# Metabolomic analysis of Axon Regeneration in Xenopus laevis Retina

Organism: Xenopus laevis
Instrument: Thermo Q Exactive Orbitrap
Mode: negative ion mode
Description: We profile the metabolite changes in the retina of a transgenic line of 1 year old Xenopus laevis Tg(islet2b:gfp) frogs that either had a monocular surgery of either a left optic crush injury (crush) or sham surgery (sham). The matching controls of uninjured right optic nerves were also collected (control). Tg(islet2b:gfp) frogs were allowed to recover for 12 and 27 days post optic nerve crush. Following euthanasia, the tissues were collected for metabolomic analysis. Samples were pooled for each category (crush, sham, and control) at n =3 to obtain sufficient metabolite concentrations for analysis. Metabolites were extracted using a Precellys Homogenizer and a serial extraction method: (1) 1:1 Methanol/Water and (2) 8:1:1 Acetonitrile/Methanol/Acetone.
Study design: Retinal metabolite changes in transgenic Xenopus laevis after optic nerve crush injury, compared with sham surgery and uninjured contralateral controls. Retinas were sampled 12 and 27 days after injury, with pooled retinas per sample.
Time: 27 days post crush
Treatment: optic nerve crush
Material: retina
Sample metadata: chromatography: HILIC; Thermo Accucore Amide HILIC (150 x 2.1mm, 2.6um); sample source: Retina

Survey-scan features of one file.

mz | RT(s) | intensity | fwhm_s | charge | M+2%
144.991 | 135 | 7.4e4 | 15 | - | -
232.109 | 135 | 7.2e4 | 7 | 1 | -
246.125 | 135 | 6.7e4 | 7 | 1 | -
164.004 | 135 | 5.4e4 | 9 | - | -
158.846 | 135 | 3.9e4 | 7 | - | -
191.000 | 135 | 3.5e4 | 8 | - | -
250.112 | 135 | 2.9e4 | 12 | 1 | 32
328.128 | 135 | 2.8e4 | 8 | 1 | -
206.012 | 135 | 2.6e4 | 8 | - | -
228.994 | 135 | 2.6e4 | 12 | - | -
219.091 | 135 | 2.5e4 | 7 | - | -
287.152 | 135 | 2.1e4 | 7 | - | -
264.136 | 135 | 2.1e4 | 8 | - | -
182.988 | 135 | 2.0e4 | 5 | - | -
128.932 | 135 | 1.9e4 | 21 | - | -
126.935 | 135 | 1.9e4 | 22 | - | -
325.184 | 135 | 1.8e4 | 26 | - | -
114.989 | 135 | 1.7e4 | 9 | - | -
218.817 | 135 | 1.7e4 | 9 | - | -
419.221 | 135 | 1.6e4 | 7 | - | -
311.169 | 135 | 1.6e4 | 25 | - | -
88.003 | 135 | 1.5e4 | 7 | - | -
84.008 | 135 | 1.4e4 | 8 | - | -
165.902 | 135 | 1.3e4 | 13 | - | -
121.003 | 135 | 1.3e4 | 8 | - | -
98.906 | 135 | 1.2e4 | 18 | - | -
135.075 | 135 | 1.1e4 | 9 | - | -
300.031 | 135 | 1.0e4 | 4 | - | -
245.989 | 135 | 1.0e4 | 14 | - | -
167.900 | 135 | 9.9e3 | 8 | - | -
180.876 | 135 | 9.8e3 | 10 | - | -
405.205 | 135 | 9.6e3 | 9 | - | -
87.706 | 135 | 8.7e3 | 4 | - | -
131.035 | 135 | 8.7e3 | 9 | - | -
249.099 | 135 | 8.6e3 | 9 | - | -
100.904 | 135 | 8.5e3 | 17 | - | -
789.349 | 135 | 8.3e3 | 5 | - | -
243.755 | 135 | 7.7e3 | 7 | - | -
512.295 | 135 | 7.5e3 | 10 | - | -
138.019 | 135 | 7.1e3 | 9 | - | -
421.227 | 136 | 8.5e4 | 15 | 1 | -
137.008 | 136 | 6.3e4 | 4 | - | -
128.959 | 136 | 4.5e4 | 4 | - | -
222.080 | 136 | 2.5e4 | 8 | - | -
300.097 | 136 | 2.1e4 | 9 | 1 | -
314.112 | 136 | 2.0e4 | 8 | - | -
102.956 | 136 | 1.3e4 | 3 | - | -
129.975 | 136 | 1.3e4 | 7 | - | -
321.103 | 136 | 1.3e4 | 7 | - | -
352.073 | 136 | 1.2e4 | 8 | - | -
89.023 | 136 | 1.2e4 | 7 | - | -
224.077 | 136 | 1.1e4 | 6 | - | -
117.018 | 136 | 1.1e4 | 10 | - | -
146.891 | 136 | 7.8e3 | 17 | - | -
238.093 | 136 | 7.5e3 | 12 | - | -
241.758 | 136 | 7.2e3 | 15 | - | -
270.065 | 136 | 7.2e3 | 7 | - | -
170.943 | 136 | 7.0e3 | 16 | - | -
193.815 | 137 | 1.0e5 | 5 | - | -
381.160 | 137 | 1.0e5 | 7 | 1 | 32
172.083 | 137 | 8.8e4 | 12 | - | -
84.950 | 137 | 6.0e4 | 6 | - | -
386.075 | 137 | 5.8e4 | 8 | 1 | -
236.087 | 137 | 3.4e4 | 8 | - | -
594.322 | 137 | 2.7e4 | 12 | 1 | -
439.684 | 137 | 2.5e4 | 7 | - | -
118.004 | 137 | 2.5e4 | 27 | - | -
441.682 | 137 | 2.4e4 | 7 | - | -
220.814 | 137 | 1.7e4 | 9 | - | -
443.679 | 137 | 1.7e4 | 5 | - | -
203.799 | 137 | 1.7e4 | 12 | - | -
92.927 | 137 | 1.7e4 | 5 | - | -
104.953 | 137 | 9.7e3 | 5 | - | -
437.688 | 137 | 9.6e3 | 6 | - | -
105.018 | 137 | 8.4e3 | 6 | - | -
118.930 | 137 | 7.9e3 | 7 | - | -
116.927 | 137 | 7.9e3 | 10 | - | -
318.087 | 137 | 7.9e3 | 7 | - | -
423.208 | 137 | 7.8e3 | 9 | - | -
284.081 | 137 | 7.8e3 | 9 | - | -
108.934 | 137 | 7.1e3 | 17 | - | -
172.091 | 138 | 1.1e5 | 8 | 1 | -
257.819 | 138 | 9.3e4 | 7 | - | -
255.822 | 138 | 8.3e4 | 7 | - | -
207.836 | 138 | 6.2e4 | 9 | - | -
68.994 | 138 | 6.0e4 | 20 | - | -
135.970 | 138 | 5.0e4 | 6 | - | -
187.106 | 138 | 4.4e4 | 3 | - | -
180.972 | 138 | 4.3e4 | 6 | - | -
180.878 | 138 | 4.2e4 | 13 | - | -
231.071 | 138 | 3.5e4 | 7 | - | -
248.961 | 138 | 3.2e4 | 8 | - | -
259.816 | 138 | 3.2e4 | 7 | - | -
346.187 | 138 | 2.5e4 | 7 | - | -
433.236 | 138 | 2.2e4 | 8 | - | -
316.948 | 138 | 1.8e4 | 7 | - | -
209.833 | 138 | 1.8e4 | 8 | - | -
135.019 | 138 | 1.5e4 | 9 | - | -
172.111 | 138 | 1.4e4 | 7 | - | -
438.244 | 138 | 1.2e4 | 5 | - | -
339.200 | 138 | 1.1e4 | 13 | - | -
220.098 | 138 | 1.1e4 | 7 | - | -
218.099 | 138 | 1.1e4 | 8 | - | -
209.061 | 138 | 1.1e4 | 10 | - | -
287.078 | 138 | 1.1e4 | 8 | - | -
368.084 | 138 | 1.1e4 | 9 | - | -
158.071 | 138 | 9.2e3 | 9 | - | -
264.935 | 138 | 9.0e3 | 19 | - | -
137.023 | 138 | 9.0e3 | 7 | - | -
156.054 | 138 | 8.1e3 | 8 | - | -
484.264 | 138 | 7.9e3 | 26 | - | -
196.946 | 138 | 7.7e3 | 7 | - | -
117.020 | 138 | 7.2e3 | 8 | - | -
119.946 | 138 | 7.1e3 | 10 | - | -
205.839 | 139 | 6.9e4 | 8 | - | -
130.991 | 139 | 7.1e3 | 28 | - | -
135.970 | 141 | 1.6e4 | 8 | - | -
160.842 | 147 | 1.1e5 | 4 | - | -
82.971 | 148 | 1.0e5 | 10 | - | -
144.991 | 148 | 5.0e4 | 19 | - | -
345.184 | 149 | 1.1e5 | 4 | 1 | -
172.084 | 149 | 9.5e4 | 4 | - | -
172.091 | 149 | 9.3e4 | 4 | - | -
257.819 | 149 | 7.9e4 | 5 | - | -
255.822 | 149 | 7.0e4 | 7 | - | -
198.808 | 149 | 6.9e4 | 8 | - | -
156.056 | 149 | 6.5e4 | 3 | - | -
260.141 | 149 | 5.1e4 | 4 | 1 | -
196.811 | 149 | 4.8e4 | 8 | - | -
231.071 | 149 | 4.3e4 | 6 | 1 | -
246.125 | 149 | 3.6e4 | 12 | - | -
172.092 | 149 | 3.5e4 | 6 | - | -
187.860 | 149 | 3.4e4 | 6 | - | -
105.959 | 149 | 2.9e4 | 12 | - | -
142.896 | 149 | 2.8e4 | 8 | - | -
172.082 | 149 | 2.7e4 | 5 | - | -
236.096 | 149 | 2.3e4 | 12 | 1 | -
259.816 | 149 | 2.1e4 | 8 | - | -
433.236 | 149 | 2.0e4 | 4 | - | -
172.096 | 149 | 1.5e4 | 4 | - | -
172.110 | 149 | 1.5e4 | 6 | - | -
135.019 | 149 | 1.5e4 | 10 | - | -
172.069 | 149 | 1.2e4 | 6 | - | -
224.077 | 149 | 1.0e4 | 12 | - | -
116.927 | 149 | 1.0e4 | 4 | - | -
387.231 | 149 | 9.4e3 | 6 | - | -
129.975 | 149 | 9.0e3 | 8 | - | -
137.023 | 149 | 8.4e3 | 6 | - | -
131.035 | 149 | 7.3e3 | 10 | - | -
115.003 | 149 | 7.1e3 | 12 | - | -
144.923 | 149 | 7.1e3 | 6 | - | -
162.902 | 151 | 1.2e4 | 12 | - | -
218.817 | 154 | 2.1e4 | 9 | - | -
439.684 | 154 | 1.8e4 | 3 | - | -
441.682 | 154 | 1.6e4 | 6 | - | -
197.803 | 154 | 1.3e4 | 5 | - | -
381.160 | 155 | 1.1e5 | 9 | 1 | 29
305.963 | 155 | 9.4e4 | 5 | 1 | 82
82.971 | 155 | 8.9e4 | 8 | - | -
189.857 | 155 | 8.5e4 | 5 | - | -
139.001 | 155 | 8.2e4 | 5 | - | -
205.839 | 155 | 7.3e4 | 5 | - | -
207.836 | 155 | 6.8e4 | 5 | - | -
148.006 | 155 | 6.2e4 | 10 | - | -
180.972 | 155 | 6.2e4 | 5 | - | -
180.899 | 155 | 5.5e4 | 6 | - | -
170.870 | 155 | 5.3e4 | 5 | - | -
142.896 | 155 | 5.2e4 | 4 | - | -
186.001 | 155 | 5.1e4 | 4 | - | -
128.959 | 155 | 4.4e4 | 5 | - | -
146.938 | 155 | 4.2e4 | 6 | - | -
164.004 | 155 | 3.8e4 | 9 | - | -
135.970 | 155 | 3.5e4 | 9 | - | -
172.867 | 155 | 3.4e4 | 5 | - | -
248.960 | 155 | 3.3e4 | 5 | - | -
178.815 | 155 | 3.2e4 | 5 | - | -
146.907 | 155 | 3.0e4 | 7 | - | -
158.846 | 155 | 3.0e4 | 4 | - | -
309.958 | 155 | 2.7e4 | 6 | - | -
328.128 | 155 | 2.7e4 | 10 | 1 | -
235.926 | 155 | 2.6e4 | 7 | - | -
176.817 | 155 | 2.4e4 | 6 | - | -
155.970 | 155 | 2.3e4 | 4 | - | -
300.097 | 155 | 2.3e4 | 5 | - | -
209.833 | 155 | 2.3e4 | 5 | - | -
156.056 | 155 | 2.3e4 | 6 | - | -
138.005 | 155 | 2.3e4 | 13 | - | -
316.948 | 155 | 2.1e4 | 5 | - | -
182.896 | 155 | 1.9e4 | 6 | - | -
220.814 | 155 | 1.7e4 | 9 | - | -
298.097 | 155 | 1.6e4 | 9 | - | -
314.113 | 155 | 1.5e4 | 12 | - | -
166.832 | 155 | 1.5e4 | 4 | - | -
112.987 | 155 | 1.4e4 | 7 | - | -
219.090 | 155 | 1.4e4 | 10 | - | -
277.131 | 155 | 1.3e4 | 9 | - | -
191.855 | 155 | 1.3e4 | 5 | - | -
284.081 | 155 | 1.2e4 | 5 | - | -
384.936 | 155 | 1.2e4 | 4 | - | -
321.103 | 155 | 1.1e4 | 6 | - | -
287.078 | 155 | 1.1e4 | 8 | - | -
179.902 | 155 | 1.1e4 | 6 | - | -
107.985 | 155 | 1.1e4 | 5 | - | -
214.880 | 155 | 1.1e4 | 5 | - | -
270.065 | 155 | 1.0e4 | 9 | - | -
196.946 | 155 | 1.0e4 | 8 | - | -
173.094 | 155 | 9.7e3 | 7 | - | -
273.827 | 155 | 9.4e3 | 5 | - | -
185.865 | 155 | 9.3e3 | 5 | - | -
231.931 | 155 | 8.8e3 | 5 | - | -
156.877 | 155 | 8.5e3 | 10 | - | -
170.943 | 155 | 8.3e3 | 4 | - | -
264.935 | 155 | 8.0e3 | 5 | - | -
263.115 | 155 | 7.8e3 | 8 | - | -
169.873 | 155 | 7.2e3 | 6 | - | -
423.207 | 155 | 7.1e3 | 5 | - | -
146.965 | 155 | 7.0e3 | 6 | - | -
244.807 | 156 | 6.5e4 | 7 | - | -
246.805 | 156 | 5.3e4 | 10 | - | -
127.896 | 156 | 4.5e4 | 5 | - | -
118.013 | 156 | 3.5e4 | 5 | - | -
214.833 | 156 | 3.4e4 | 5 | - | -
316.727 | 156 | 3.2e4 | 6 | - | -
189.931 | 156 | 2.9e4 | 5 | - | -
248.802 | 156 | 1.9e4 | 10 | - | -
102.956 | 156 | 1.6e4 | 6 | - | -
98.906 | 156 | 1.6e4 | 5 | - | -
258.916 | 156 | 1.3e4 | 6 | - | -
296.998 | 156 | 1.2e4 | 5 | - | -
148.906 | 156 | 1.2e4 | 6 | - | -
267.748 | 156 | 1.2e4 | 7 | - | -
180.813 | 156 | 9.0e3 | 4 | - | -
232.764 | 156 | 8.7e3 | 5 | - | -
326.830 | 156 | 8.6e3 | 7 | - | -
332.922 | 156 | 7.8e3 | 6 | - | -
265.750 | 156 | 7.4e3 | 6 | - | -
108.934 | 156 | 7.1e3 | 7 | - | -
312.731 | 157 | 8.4e4 | 7 | 1 | 75
310.733 | 157 | 5.3e4 | 7 | - | -
212.834 | 157 | 2.8e4 | 7 | - | -
158.870 | 157 | 1.8e4 | 9 | - | -
179.862 | 157 | 8.8e3 | 12 | - | -
216.830 | 157 | 8.2e3 | 5 | - | -
318.724 | 157 | 7.3e3 | 4 | - | -
91.004 | 158 | 2.6e4 | 4 | - | -
91.005 | 158 | 7.4e3 | 8 | - | -
160.867 | 159 | 7.8e3 | 10 | - | -
107.993 | 162 | 6.2e4 | 6 | - | -
137.008 | 162 | 3.3e4 | 3 | - | -
118.014 | 162 | 2.5e4 | 6 | - | -
305.964 | 163 | 9.3e4 | 4 | - | -
139.001 | 163 | 8.7e4 | 5 | - | -
159.869 | 163 | 8.6e4 | 5 | - | -
307.961 | 163 | 8.4e4 | 4 | 1 | 39
180.899 | 163 | 7.3e4 | 5 | - | -
170.870 | 163 | 4.8e4 | 5 | - | -
178.977 | 163 | 4.5e4 | 71 | - | -
178.815 | 163 | 4.2e4 | 5 | - | -
189.931 | 163 | 4.0e4 | 5 | - | -
209.833 | 163 | 3.8e4 | 5 | - | -
186.001 | 163 | 3.6e4 | 3 | - | -
105.959 | 163 | 3.5e4 | 5 | - | -
191.000 | 163 | 3.4e4 | 5 | - | -
594.323 | 163 | 3.3e4 | 16 | - | -
298.943 | 163 | 3.1e4 | 16 | - | -
180.972 | 163 | 2.9e4 | 6 | - | -
132.869 | 163 | 2.9e4 | 14 | - | -
144.894 | 163 | 2.3e4 | 6 | - | -
225.897 | 163 | 2.3e4 | 6 | - | -
138.005 | 163 | 2.2e4 | 5 | - | -
249.942 | 163 | 1.7e4 | 6 | - | -
215.868 | 163 | 1.6e4 | 5 | - | -
352.073 | 163 | 1.5e4 | 4 | - | -
226.801 | 163 | 1.5e4 | 9 | - | -
258.916 | 163 | 1.3e4 | 9 | - | -
336.859 | 163 | 1.2e4 | 4 | - | -
132.863 | 163 | 1.1e4 | 3 | - | -
232.764 | 163 | 1.1e4 | 7 | - | -
197.889 | 163 | 1.0e4 | 10 | - | -
152.925 | 163 | 1.0e4 | 9 | - | -
387.078 | 163 | 9.8e3 | 4 | - | -
100.904 | 163 | 9.6e3 | 5 | - | -
146.891 | 163 | 9.3e3 | 10 | - | -
228.799 | 163 | 7.5e3 | 8 | - | -
275.824 | 163 | 7.1e3 | 10 | - | -
235.926 | 164 | 1.2e5 | 5 | - | -
164.835 | 164 | 1.0e5 | 4 | - | -
189.858 | 164 | 8.0e4 | 5 | - | -
193.815 | 164 | 6.3e4 | 5 | - | -
146.938 | 164 | 5.0e4 | 4 | - | -
176.817 | 164 | 3.5e4 | 9 | - | -
182.896 | 164 | 2.3e4 | 5 | - | -
132.870 | 164 | 1.9e4 | 4 | - | -
188.933 | 164 | 1.6e4 | 5 | - | -
231.932 | 164 | 1.1e4 | 4 | - | -
224.827 | 164 | 1.1e4 | 8 | - | -
217.865 | 164 | 9.6e3 | 6 | - | -
222.830 | 164 | 8.8e3 | 9 | - | -
121.912 | 164 | 8.6e3 | 10 | - | -
204.944 | 164 | 8.1e3 | 9 | - | -
68.994 | 165 | 8.4e4 | 5 | - | -
172.083 | 166 | 5.4e4 | 9 | - | -
172.112 | 166 | 1.4e4 | 9 | - | -
117.018 | 166 | 1.2e4 | 15 | - | -
198.808 | 168 | 1.1e5 | 9 | - | -
156.056 | 168 | 8.8e4 | 7 | - | -
232.109 | 168 | 8.5e4 | 9 | 1 | -
260.141 | 168 | 8.3e4 | 9 | 1 | -
135.970 | 168 | 7.3e4 | 4 | - | -
246.125 | 168 | 6.7e4 | 13 | - | -
209.834 | 168 | 6.5e4 | 4 | - | -
158.846 | 168 | 6.4e4 | 4 | - | -
231.071 | 168 | 6.0e4 | 4 | - | -
105.018 | 168 | 5.1e4 | 4 | - | -
224.803 | 168 | 4.8e4 | 4 | - | -
443.679 | 168 | 4.6e4 | 7 | - | -
164.004 | 168 | 4.4e4 | 9 | - | -
172.867 | 168 | 4.3e4 | 4 | - | -
218.817 | 168 | 4.3e4 | 7 | - | -
300.097 | 168 | 4.2e4 | 4 | - | -
228.994 | 168 | 4.2e4 | 14 | - | -
166.833 | 168 | 4.0e4 | 4 | - | -
259.816 | 168 | 3.8e4 | 9 | - | -
220.814 | 168 | 3.8e4 | 8 | - | -
248.961 | 168 | 3.7e4 | 4 | - | -
314.113 | 168 | 3.6e4 | 7 | - | -
161.842 | 168 | 3.4e4 | 4 | - | -
284.081 | 168 | 3.2e4 | 8 | - | -
437.688 | 168 | 3.2e4 | 9 | - | -
270.066 | 168 | 3.1e4 | 4 | - | -
219.091 | 168 | 3.1e4 | 9 | - | -
325.185 | 168 | 3.1e4 | 25 | - | -
321.103 | 168 | 3.1e4 | 4 | - | -
197.812 | 168 | 3.0e4 | 10 | - | -
129.975 | 168 | 2.9e4 | 9 | - | -
163.839 | 168 | 2.9e4 | 4 | - | -
191.855 | 168 | 2.7e4 | 4 | - | -
433.236 | 168 | 2.2e4 | 9 | - | -
422.230 | 168 | 2.2e4 | 15 | - | -
287.152 | 168 | 2.2e4 | 4 | - | -
182.988 | 168 | 2.1e4 | 16 | - | -
214.880 | 168 | 2.0e4 | 4 | - | -
469.713 | 168 | 2.0e4 | 3 | - | -
249.099 | 168 | 2.0e4 | 4 | - | -
89.023 | 168 | 1.9e4 | 4 | - | -
209.061 | 168 | 1.9e4 | 9 | - | -
387.078 | 168 | 1.8e4 | 9 | - | -
203.844 | 168 | 1.7e4 | 10 | - | -
257.047 | 168 | 1.7e4 | 4 | - | -
368.084 | 168 | 1.7e4 | 7 | - | -
287.078 | 168 | 1.5e4 | 4 | - | -
300.031 | 168 | 1.5e4 | 9 | - | -
131.035 | 168 | 1.5e4 | 6 | - | -
126.880 | 168 | 1.4e4 | 5 | - | -
387.231 | 168 | 1.4e4 | 8 | - | -
179.902 | 168 | 1.4e4 | 8 | - | -
185.865 | 168 | 1.4e4 | 8 | - | -
224.077 | 168 | 1.4e4 | 9 | - | -
316.948 | 168 | 1.4e4 | 8 | - | -
423.208 | 168 | 1.3e4 | 4 | - | -
359.200 | 168 | 1.3e4 | 6 | - | -
177.844 | 168 | 1.2e4 | 8 | - | -
179.840 | 168 | 1.2e4 | 6 | - | -
222.811 | 168 | 1.2e4 | 4 | - | -
146.965 | 168 | 1.2e4 | 7 | - | -
157.862 | 168 | 1.2e4 | 12 | - | -
197.802 | 168 | 1.1e4 | 8 | - | -
251.115 | 168 | 1.1e4 | 4 | - | -
395.176 | 168 | 1.1e4 | 7 | - | -
135.075 | 168 | 1.1e4 | 12 | - | -
293.176 | 168 | 1.0e4 | 5 | - | -
87.707 | 168 | 1.0e4 | 17 | - | -
75.008 | 168 | 9.8e3 | 4 | - | -
208.827 | 168 | 9.0e3 | 7 | - | -
190.004 | 168 | 8.8e3 | 16 | - | -
156.996 | 168 | 8.2e3 | 7 | - | -
163.847 | 168 | 8.1e3 | 9 | - | -
194.924 | 168 | 8.0e3 | 14 | - | -
789.389 | 168 | 7.2e3 | 14 | - | -
128.959 | 171 | 1.1e5 | 8 | - | -
107.993 | 171 | 8.3e4 | 8 | - | -
180.973 | 171 | 7.9e4 | 4 | - | -
441.682 | 171 | 7.0e4 | 7 | - | -
439.685 | 171 | 5.8e4 | 9 | - | -
336.078 | 171 | 5.3e4 | 9 | 1 | -
194.988 | 171 | 5.1e4 | 24 | - | -
102.956 | 171 | 4.1e4 | 5 | - | -
118.004 | 171 | 3.6e4 | 9 | - | -
311.169 | 171 | 2.7e4 | 22 | - | -
265.148 | 171 | 2.3e4 | 27 | 1 | -
172.109 | 171 | 2.2e4 | 7 | - | -
130.956 | 171 | 1.9e4 | 4 | - | -
144.893 | 171 | 1.8e4 | 22 | - | -
498.280 | 171 | 1.8e4 | 14 | 1 | -
195.805 | 171 | 1.5e4 | 6 | - | -
172.066 | 171 | 1.5e4 | 9 | - | -
131.989 | 171 | 1.3e4 | 9 | - | -
104.953 | 171 | 1.3e4 | 7 | - | -
172.102 | 171 | 1.1e4 | 8 | - | -
172.076 | 171 | 9.3e3 | 14 | - | -
